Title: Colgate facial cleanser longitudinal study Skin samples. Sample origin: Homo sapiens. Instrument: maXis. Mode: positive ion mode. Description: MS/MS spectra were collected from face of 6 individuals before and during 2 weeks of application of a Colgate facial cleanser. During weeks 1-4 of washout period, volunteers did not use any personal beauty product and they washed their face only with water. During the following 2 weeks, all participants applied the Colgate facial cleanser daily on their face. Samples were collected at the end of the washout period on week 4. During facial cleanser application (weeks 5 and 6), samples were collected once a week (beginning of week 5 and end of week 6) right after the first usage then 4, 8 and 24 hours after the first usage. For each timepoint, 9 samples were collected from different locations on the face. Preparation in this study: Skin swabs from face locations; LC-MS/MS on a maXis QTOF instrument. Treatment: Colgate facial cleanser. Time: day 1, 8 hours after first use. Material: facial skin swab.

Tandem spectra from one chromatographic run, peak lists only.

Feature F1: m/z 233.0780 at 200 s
trace (<5%):
206.102
minor (5-25%):
186.185; 197.134; 229.995
dominant (>60%):
233.076

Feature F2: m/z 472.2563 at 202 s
minor (5-25%):
80.055; 87.043; 89.058; 132.105; 155.097; 175.095; 209.136; 221.137; 222.142; 239.142; 263.154; 276.161; 283.172; 317.080; 325.188
major (25-60%):
177.113; 472.255
dominant (>60%):
133.086

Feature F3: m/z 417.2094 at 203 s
minor (5-25%):
89.058; 127.070; 133.086; 149.066; 172.082; 217.088; 217.117; 231.112; 247.060; 311.158; 327.218; 337.175; 359.183; 361.176; 399.317; 402.168; 415.134
dominant (>60%):
417.207

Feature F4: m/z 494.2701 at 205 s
minor (5-25%):
134.086; 176.106; 201.099; 221.112; 221.141; 223.099; 235.111; 265.164; 281.088; 384.730; 431.071; 457.234; 470.242; 492.271; 494.267
major (25-60%):
89.060; 177.110
dominant (>60%):
133.085

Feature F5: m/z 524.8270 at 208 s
minor (5-25%):
79.052; 89.059; 117.090; 133.124; 191.091; 233.123; 252.171; 327.195; 353.220; 397.233; 457.138; 522.261
major (25-60%):
175.098; 181.049; 265.169; 523.272
dominant (>60%):
133.086; 177.112

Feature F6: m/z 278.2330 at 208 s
trace (<5%):
182.092; 242.033
minor (5-25%):
163.148; 192.092; 197.074; 199.067; 203.247; 219.115; 230.207; 232.183
dominant (>60%):
278.231

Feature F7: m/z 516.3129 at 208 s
trace (<5%):
87.045; 107.074; 107.084; 117.092; 131.075; 309.187; 361.934; 371.221
minor (5-25%):
103.037; 134.087; 178.117; 221.140; 239.147; 265.167; 283.174
major (25-60%):
89.058; 177.112
dominant (>60%):
133.085

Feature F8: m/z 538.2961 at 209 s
minor (5-25%):
90.062; 134.089; 159.114; 175.093; 193.048; 199.125; 221.141; 237.079; 298.166; 375.202; 527.305; 531.325; 536.253; 536.282
major (25-60%):
89.060
dominant (>60%):
133.084; 177.113; 538.302

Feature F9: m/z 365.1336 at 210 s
minor (5-25%):
89.063; 133.006; 163.097; 167.067; 181.081; 221.142; 233.189; 251.132; 253.003; 264.130; 265.160; 279.154; 302.083; 309.160; 320.178; 349.167
major (25-60%):
363.176
dominant (>60%):
365.136

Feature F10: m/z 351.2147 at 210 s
major (25-60%):
148.095; 191.020; 197.983; 207.082; 233.079; 237.103; 246.143; 277.075; 283.156; 293.061; 299.208; 316.185
dominant (>60%):
189.128; 251.128; 333.210; 349.201

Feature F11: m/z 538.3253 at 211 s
minor (5-25%):
89.061; 91.079; 103.038; 113.060; 178.112; 199.121; 221.079; 221.141; 235.121; 239.158; 243.149; 265.161; 309.191; 367.202; 385.128; 536.278
dominant (>60%):
133.086; 177.112

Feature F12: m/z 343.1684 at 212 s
minor (5-25%):
183.099; 185.111; 240.148; 241.151; 309.167; 323.149; 327.193
major (25-60%):
100.111; 156.106; 181.047; 200.073; 209.112; 224.124; 291.203; 325.128; 327.161; 343.172
dominant (>60%):
163.072

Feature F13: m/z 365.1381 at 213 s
minor (5-25%):
149.094; 161.065; 181.082; 183.105; 193.123; 213.176; 215.107; 243.109; 249.135; 250.146; 258.091; 302.142; 305.130; 307.191; 331.225; 347.180; 349.196
dominant (>60%):
365.135

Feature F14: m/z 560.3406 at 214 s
minor (5-25%):
120.054
major (25-60%):
111.072; 135.080; 174.093; 177.117; 179.109; 183.063; 189.124; 198.116; 237.137; 249.035; 311.112; 325.096; 397.238; 418.226; 550.520
dominant (>60%):
89.057; 133.085

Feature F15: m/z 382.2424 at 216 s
minor (5-25%):
80.024; 101.100; 133.082; 173.134; 175.095; 177.111; 189.112; 195.105; 207.062; 301.168; 324.205; 347.209; 348.216; 364.227; 377.143; 380.219
dominant (>60%):
215.125; 365.219

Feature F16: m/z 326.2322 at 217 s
minor (5-25%):
122.087; 127.077; 132.063; 135.049; 183.101; 189.016; 221.149; 229.160; 237.071; 263.228; 293.131; 302.084; 307.141; 309.200; 311.238; 324.203
major (25-60%):
104.069
dominant (>60%):
326.229

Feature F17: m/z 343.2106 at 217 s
minor (5-25%):
97.066; 102.061; 181.051; 185.100; 189.132; 203.138; 257.080; 265.020; 283.197; 283.231; 291.188; 323.229; 325.095; 326.166; 341.197; 341.265
major (25-60%):
326.227
dominant (>60%):
163.075

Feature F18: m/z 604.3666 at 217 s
minor (5-25%):
95.088; 121.104; 131.065; 195.105; 239.148; 247.924; 333.201; 594.317
major (25-60%):
89.058; 113.061; 127.078; 167.107; 179.109; 219.132; 221.137; 459.274
dominant (>60%):
133.086; 177.112

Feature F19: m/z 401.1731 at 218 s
trace (<5%):
93.070; 165.090; 231.078; 262.071; 291.203; 330.107; 351.126; 353.095; 399.201
minor (5-25%):
133.088; 171.138; 187.074; 205.082; 217.084; 315.088; 367.212; 383.142
dominant (>60%):
401.176

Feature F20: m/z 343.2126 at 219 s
minor (5-25%):
110.070; 128.078; 133.084; 237.166; 241.079; 250.175; 273.185; 305.154; 309.202; 311.183; 326.145
major (25-60%):
164.080; 168.065; 181.050; 221.118; 326.228; 343.213
dominant (>60%):
163.074

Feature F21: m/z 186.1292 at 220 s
minor (5-25%):
121.062; 121.103; 125.097; 163.116; 167.109; 168.111; 170.054
major (25-60%):
133.065; 140.078
dominant (>60%):
186.128

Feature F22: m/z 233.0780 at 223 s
major (25-60%):
175.076
dominant (>60%):
131.088; 210.973; 227.055

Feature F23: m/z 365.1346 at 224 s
minor (5-25%):
107.082; 109.064; 123.045; 134.106; 175.131; 196.147; 208.105; 218.174; 229.143; 247.136; 283.108; 294.220; 335.179; 345.226; 349.200; 363.197; 363.256
dominant (>60%):
365.135

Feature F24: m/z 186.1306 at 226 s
minor (5-25%):
109.062; 128.101; 163.941; 167.101; 168.099; 181.956
dominant (>60%):
163.116; 186.129

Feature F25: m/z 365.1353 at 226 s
minor (5-25%):
83.017; 89.057; 107.084; 117.069; 141.055; 163.101; 166.093; 167.069; 171.100; 178.118; 182.057; 183.068; 185.120; 249.141; 278.176; 329.167; 363.201
dominant (>60%):
365.136

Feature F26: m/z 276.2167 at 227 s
minor (5-25%):
87.044; 121.100; 138.034; 150.111; 165.069; 178.090; 189.073; 189.135; 190.174; 199.151; 213.066; 233.112; 235.122; 237.102; 242.162; 257.195
dominant (>60%):
276.216

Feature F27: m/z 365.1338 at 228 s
minor (5-25%):
95.082; 109.067; 114.088; 166.095; 167.104; 171.140; 179.066; 199.065; 228.140; 229.141; 231.152; 315.129; 319.185; 331.214; 359.887; 363.173; 363.211
dominant (>60%):
365.132

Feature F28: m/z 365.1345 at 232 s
minor (5-25%):
95.088; 110.065; 145.062; 162.997; 165.079; 167.072; 193.162; 198.077; 227.168; 229.129; 235.127; 237.053; 269.114; 295.160; 309.210; 331.206
major (25-60%):
363.178
dominant (>60%):
365.135

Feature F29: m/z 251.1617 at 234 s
dominant (>60%):
248.856; 249.181

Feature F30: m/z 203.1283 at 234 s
minor (5-25%):
97.099; 184.084
major (25-60%):
125.097
dominant (>60%):
203.131

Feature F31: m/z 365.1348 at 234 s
minor (5-25%):
99.046; 121.090; 139.119; 160.062; 161.093; 177.086; 183.101; 209.104; 215.162; 249.144; 277.147; 334.133; 347.197; 363.175; 363.211; 363.280
major (25-60%):
307.185
dominant (>60%):
365.132

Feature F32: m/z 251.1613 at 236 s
minor (5-25%):
95.088; 113.059; 113.098; 151.107; 187.111; 224.078; 233.156; 233.223; 245.114; 249.147
dominant (>60%):
251.160

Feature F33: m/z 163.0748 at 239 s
minor (5-25%):
103.055; 107.052; 135.951; 145.100
major (25-60%):
131.050
dominant (>60%):
163.073

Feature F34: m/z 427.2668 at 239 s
minor (5-25%):
95.089; 109.062; 126.103; 151.078; 181.155; 209.149; 222.095; 236.102; 258.167; 260.131; 271.174; 281.080; 309.207; 321.185; 337.208; 411.222; 425.281
dominant (>60%):
427.266

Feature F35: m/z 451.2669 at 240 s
minor (5-25%):
133.084; 167.061; 181.088; 247.140; 249.112; 271.151; 291.122; 307.188; 333.163; 335.194; 336.183; 391.233; 415.282; 432.247; 435.265; 449.204
major (25-60%):
449.249
dominant (>60%):
451.270

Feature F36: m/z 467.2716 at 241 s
minor (5-25%):
117.095; 133.086; 137.060; 195.096; 217.151; 229.141; 251.129; 263.125; 303.174; 310.104; 317.245; 347.195; 366.180; 371.244; 430.253; 449.261
major (25-60%):
465.252
dominant (>60%):
467.266

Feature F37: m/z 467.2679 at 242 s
minor (5-25%):
109.098; 121.040; 147.081; 168.074; 177.132; 199.144; 222.139; 225.003; 251.144; 267.154; 283.157; 291.158; 294.137; 309.153; 449.264; 464.226; 465.252
dominant (>60%):
467.266

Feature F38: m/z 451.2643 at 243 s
minor (5-25%):
131.073; 184.105; 201.125; 209.079; 231.133; 317.992; 327.126; 332.219; 333.169; 338.198; 346.153; 393.227; 432.288; 449.214; 449.247; 449.312
dominant (>60%):
335.178; 451.264

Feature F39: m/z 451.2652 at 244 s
minor (5-25%):
133.086; 134.099; 191.074; 223.150; 225.113; 251.123; 265.112; 271.158; 321.206; 335.182; 360.242; 378.210; 393.220; 407.258; 448.298; 449.300
major (25-60%):
449.252
dominant (>60%):
451.271

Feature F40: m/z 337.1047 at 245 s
trace (<5%):
176.073; 197.185; 223.129; 279.041; 293.198; 335.184
minor (5-25%):
121.040; 121.103; 125.062; 137.133; 143.111; 193.039; 201.131; 224.176; 313.139; 317.285; 335.233
dominant (>60%):
337.101

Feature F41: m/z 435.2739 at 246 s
minor (5-25%):
97.066; 107.069; 113.059; 164.865; 167.070; 187.108; 193.088; 200.137; 215.118; 251.132; 252.173; 265.106; 275.103; 337.200; 351.200; 433.219; 433.254
dominant (>60%):
435.271

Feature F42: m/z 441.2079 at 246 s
minor (5-25%):
89.059; 133.081; 155.105; 165.087; 299.112; 301.135; 425.267
major (25-60%):
159.096; 167.064; 197.073; 215.129; 402.172; 425.325; 439.185; 439.218; 439.238; 439.286
dominant (>60%):
441.214

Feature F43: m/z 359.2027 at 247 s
trace (<5%):
146.099; 313.010; 325.186; 336.950
minor (5-25%):
109.099; 137.139; 143.109; 159.122; 165.128; 175.114; 177.051; 190.075; 194.123; 221.118; 244.096; 357.116
major (25-60%):
163.076
dominant (>60%):
359.203

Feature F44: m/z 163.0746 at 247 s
major (25-60%):
105.032
dominant (>60%):
163.073

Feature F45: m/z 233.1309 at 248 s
trace (<5%):
203.083; 217.112
minor (5-25%):
105.054; 105.063; 117.069; 178.084; 191.086; 205.101; 218.109; 219.119
dominant (>60%):
233.130

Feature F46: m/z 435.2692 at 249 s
minor (5-25%):
143.105; 167.105; 179.114; 190.059; 193.039; 227.135; 234.080; 249.105; 257.124; 299.198; 317.030; 345.151; 356.795; 392.227; 398.225; 401.225; 420.274
dominant (>60%):
435.270

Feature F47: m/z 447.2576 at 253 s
trace (<5%):
109.065; 134.088; 152.077; 167.107; 169.089; 169.122; 177.111; 189.045; 193.046; 221.118; 227.127; 241.143; 276.124; 289.149; 337.200; 385.116; 391.207
dominant (>60%):
447.256

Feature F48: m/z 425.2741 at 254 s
minor (5-25%):
95.080; 99.079; 111.073; 133.080; 151.113; 158.100; 173.085; 180.095; 201.037; 225.108; 249.082; 251.128; 285.204; 391.280; 408.204; 423.233
major (25-60%):
425.279
dominant (>60%):
143.105

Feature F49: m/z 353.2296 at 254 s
minor (5-25%):
85.065; 87.043; 91.051; 146.103; 233.107; 257.232; 268.180; 269.134; 293.129; 293.180; 301.163; 308.153; 313.015; 333.204; 351.148; 351.293
major (25-60%):
351.215
dominant (>60%):
353.225

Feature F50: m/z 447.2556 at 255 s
trace (<5%):
103.074; 137.098; 144.096; 177.111; 185.055; 195.138; 201.115; 215.141; 305.134; 347.163; 373.199; 401.118; 431.217; 445.228; 445.273
minor (5-25%):
429.239; 445.188
dominant (>60%):
447.253

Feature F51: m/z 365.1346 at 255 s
minor (5-25%):
121.091; 131.038; 151.099; 165.086; 167.070; 184.070; 189.116; 202.125; 233.175; 243.097; 309.165; 313.102; 324.160; 331.185; 345.207; 346.126; 363.207
dominant (>60%):
365.137

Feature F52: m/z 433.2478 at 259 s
major (25-60%):
162.076; 213.146; 235.143; 245.136; 255.164; 297.185; 376.219
dominant (>60%):
138.099; 188.075; 214.965; 227.132; 237.125; 263.090; 282.078; 335.185; 357.194; 416.236; 431.229

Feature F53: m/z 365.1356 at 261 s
trace (<5%):
198.155; 207.094
minor (5-25%):
179.102; 199.153; 209.046; 230.123; 259.150; 265.131; 267.154; 283.141; 297.180; 319.100; 326.107; 329.403; 349.153; 363.182
major (25-60%):
167.073
dominant (>60%):
365.132

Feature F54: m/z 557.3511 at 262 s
minor (5-25%):
103.040; 131.077; 149.095; 191.143; 221.136; 274.193; 285.187; 299.922; 306.217; 309.179; 378.077; 499.203
major (25-60%):
167.100; 177.113; 256.135; 262.126
dominant (>60%):
133.085; 143.104

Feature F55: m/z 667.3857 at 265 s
trace (<5%):
89.059; 102.056; 107.082; 118.090; 167.090; 177.133; 207.053; 209.130; 220.137; 253.207; 265.150; 284.166; 316.130; 335.137; 335.216; 337.106; 351.226
dominant (>60%):
667.385

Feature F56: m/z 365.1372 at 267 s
minor (5-25%):
85.063; 95.088; 122.079; 187.092; 228.153; 229.081; 250.094; 261.180; 263.128; 307.148; 318.112; 319.189; 325.146; 342.169; 348.130; 363.210; 363.237
dominant (>60%):
365.133

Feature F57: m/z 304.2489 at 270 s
trace (<5%):
87.049; 111.116; 123.035; 165.123; 176.081; 177.122; 187.073; 195.129; 212.129; 251.203; 287.220
minor (5-25%):
107.048; 151.114; 247.089; 247.140; 268.204; 302.234
dominant (>60%):
304.247

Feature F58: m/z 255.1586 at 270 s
minor (5-25%):
93.074; 109.103; 113.129; 125.094; 151.150; 153.089; 157.122; 168.148; 171.081; 183.105; 197.116; 199.163; 219.209; 237.225; 238.152
major (25-60%):
196.140
dominant (>60%):
195.135; 255.155

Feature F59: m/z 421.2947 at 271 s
minor (5-25%):
133.090; 177.108; 192.103; 223.095; 249.111; 255.176; 265.139; 277.208; 331.095; 345.195; 346.241; 356.984; 361.140; 403.280; 419.208; 419.244; 419.277
dominant (>60%):
421.294

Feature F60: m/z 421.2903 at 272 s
minor (5-25%):
137.098; 171.134; 191.147; 197.091; 215.154; 217.118; 220.101; 265.157; 279.162; 309.111; 327.108; 330.288; 345.206; 361.264; 385.246; 419.247; 419.279
dominant (>60%):
421.294

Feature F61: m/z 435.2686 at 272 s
trace (<5%):
227.130; 265.012; 301.183; 348.211; 356.217; 357.224; 399.126
minor (5-25%):
89.055; 143.106; 179.002; 221.119; 263.133; 317.180; 382.155; 417.268; 433.227; 433.257
dominant (>60%):
435.272

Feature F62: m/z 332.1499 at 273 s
minor (5-25%):
277.215; 296.177
major (25-60%):
137.098; 145.114; 155.113; 169.089; 177.125; 260.215; 273.132; 288.108; 290.034; 308.878; 309.055; 311.204; 313.200; 313.253
dominant (>60%):
149.058; 167.065

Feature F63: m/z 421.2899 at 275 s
minor (5-25%):
89.064; 109.101; 121.100; 161.137; 269.115; 274.127; 305.171; 319.193; 337.245; 351.184
major (25-60%):
179.039; 240.227; 254.055; 263.126; 331.192; 339.182; 419.238
dominant (>60%):
421.285

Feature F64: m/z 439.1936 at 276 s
minor (5-25%):
146.110; 175.152; 200.113; 219.133; 229.135; 243.191; 249.081; 251.132; 259.132; 271.220; 291.199; 299.114; 352.086; 379.169; 380.204; 437.223; 437.283
dominant (>60%):
439.194

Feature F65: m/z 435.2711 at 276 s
minor (5-25%):
95.051; 159.115; 177.132; 197.134; 205.123; 210.088; 229.139; 237.107; 295.166; 298.171; 335.179; 349.205; 361.200; 399.232; 417.228; 419.272; 433.255
dominant (>60%):
435.265

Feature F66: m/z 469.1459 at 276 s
minor (5-25%):
165.130; 166.101; 205.118; 221.073; 221.135; 251.119; 265.100; 309.168; 336.185; 349.203; 352.224; 401.266; 449.271; 451.310; 467.179; 467.216; 467.265
dominant (>60%):
469.146

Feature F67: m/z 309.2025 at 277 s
major (25-60%):
185.093; 286.080
dominant (>60%):
99.043; 127.080; 207.133; 209.044; 219.087; 227.180; 245.166; 247.127; 267.910; 277.222; 279.142; 288.111; 289.186; 291.190; 307.164; 307.181

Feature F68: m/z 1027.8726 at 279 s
minor (5-25%):
91.055; 201.129; 219.142; 233.124; 263.185; 298.185; 344.297; 366.277; 367.281; 452.275; 574.310; 587.266; 588.362; 853.491
major (25-60%):
241.231; 685.584
dominant (>60%):
240.230; 343.297

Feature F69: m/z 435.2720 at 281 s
minor (5-25%):
75.054; 121.109; 155.145; 194.166; 209.151; 229.135; 241.145; 241.184; 243.132; 246.138; 291.123; 348.196; 359.245; 375.258; 377.270; 417.253; 419.298
dominant (>60%):
435.269

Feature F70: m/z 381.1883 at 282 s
trace (<5%):
227.051; 255.111; 311.187; 362.237
minor (5-25%):
161.132; 165.052; 175.118; 189.113; 225.188; 285.181; 322.173; 334.050; 334.169; 343.189; 379.164; 379.293
major (25-60%):
321.164
dominant (>60%):
381.189

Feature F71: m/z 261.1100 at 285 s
minor (5-25%):
148.071; 164.072
major (25-60%):
139.037
dominant (>60%):
261.108

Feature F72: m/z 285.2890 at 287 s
trace (<5%):
99.048; 111.111; 112.063; 161.054; 163.102; 189.128; 210.013; 225.213; 237.173; 242.283; 244.074
minor (5-25%):
183.170; 241.227
dominant (>60%):
240.222

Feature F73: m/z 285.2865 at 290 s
minor (5-25%):
93.070; 119.110; 219.180; 241.234; 243.226; 244.231; 268.226
dominant (>60%):
240.231; 285.289

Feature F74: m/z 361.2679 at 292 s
trace (<5%):
99.041; 107.086; 161.136; 164.114; 165.073; 167.076; 207.145; 232.049; 279.222; 283.254; 314.155; 317.184
minor (5-25%):
227.218; 361.268
dominant (>60%):
226.216
